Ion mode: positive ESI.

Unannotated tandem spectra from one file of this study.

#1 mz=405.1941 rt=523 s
254.1742  73
255.1780  11
364.1857  100
365.1888  18

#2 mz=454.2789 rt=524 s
454.2790  100

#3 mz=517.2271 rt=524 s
347.2577  7
349.2575  100
350.2614  20

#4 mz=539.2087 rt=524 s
349.2575  36
350.2614  7
517.2271  100
518.2305  32
519.2338  7

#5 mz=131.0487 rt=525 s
120.0602  29
121.0642  100

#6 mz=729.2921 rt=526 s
462.2838  37
466.2791  100
467.2806  26

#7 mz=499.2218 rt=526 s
480.2482  100
481.2512  30
482.2540  5

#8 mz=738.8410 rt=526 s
480.2482  100
481.2512  30
482.2540  5
502.2298  5

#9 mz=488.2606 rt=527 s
371.2394  100
372.2426  18
373.2359  10

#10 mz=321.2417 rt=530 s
303.2312  100
304.2345  27

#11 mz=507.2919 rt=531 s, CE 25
125.0199  1
169.0470  8
343.2236  6
369.2348  1
471.2653  1
489.2807  9
507.2844  100

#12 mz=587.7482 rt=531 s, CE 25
84.0812  7
419.1556  5
428.1617  13
428.6628  4
533.7464  13
534.2477  5
542.7502  19
543.2523  9
548.7452  12
549.2455  6
557.7503  100
558.2515  56
572.7513  9
573.2537  5
587.7466  8

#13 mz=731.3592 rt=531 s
483.3519  49
484.3552  13
505.3337  100
506.3373  27
507.3393  5
587.7482  17

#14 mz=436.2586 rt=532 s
316.1361  17
359.2896  100
360.2930  20

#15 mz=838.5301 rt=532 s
450.2380  100
451.2415  33

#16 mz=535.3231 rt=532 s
353.2291  6
459.3112  7
477.3214  6
483.3519  49
484.3552  13
500.3784  13
505.3337  100
506.3373  27
507.3393  5

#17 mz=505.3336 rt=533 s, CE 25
56.1485  5
505.3336  100

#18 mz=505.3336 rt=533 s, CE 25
56.1485  5
505.3336  100

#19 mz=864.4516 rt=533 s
316.1361  17
359.2896  100
360.2930  20
436.2588  48
437.2623  15
483.3519  23
484.3546  6
505.3336  71
506.3373  19

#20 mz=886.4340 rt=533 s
359.2896  35
360.2930  7
385.2115  100
386.2147  24
436.2588  17
437.2623  5
483.3519  8
505.3336  25
506.3373  7

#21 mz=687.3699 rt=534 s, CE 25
151.0614  3
194.0674  1
194.0920  1
195.0747  13
208.0827  4
237.0980  2
344.2324  3
360.2648  1
376.2597  1
388.2584  4
420.2841  2
457.2798  2
488.2874  1
497.3131  2
525.3060  5
532.3120  3
543.3176  1
557.3326  3
575.3428  2
594.3271  3
669.3553  23
687.3691  100

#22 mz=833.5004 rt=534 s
687.3699  100
688.3728  36
689.3758  7
799.4757  69
800.4788  36
801.4802  12
817.4872  54
818.4908  25
819.4923  10

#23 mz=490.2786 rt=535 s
304.2994  100
305.3030  26

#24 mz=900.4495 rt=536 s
900.4502  100

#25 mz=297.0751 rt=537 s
297.0753  100

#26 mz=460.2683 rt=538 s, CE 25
81.0703  13
95.0858  23
96.0447  13
109.1014  12
121.1010  9
123.0440  79
145.1008  9
147.1168  9
154.0860  20
161.0957  11
163.1477  18
165.0910  9
215.1792  18
243.1741  16
261.1845  26
305.2104  42
383.2213  19
424.2473  42
425.2309  20
442.2578  100
443.2415  21
460.2667  81

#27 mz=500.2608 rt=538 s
460.2683  100
461.2715  26
478.2791  57
479.2824  19
493.3268  10

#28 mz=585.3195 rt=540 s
584.3135  3
585.3193  100

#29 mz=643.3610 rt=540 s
603.2637  64
604.2669  24
605.2687  6
620.2900  17
621.2924  4
625.2454  100
626.2487  36
627.2509  9

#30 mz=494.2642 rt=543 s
494.2643  100
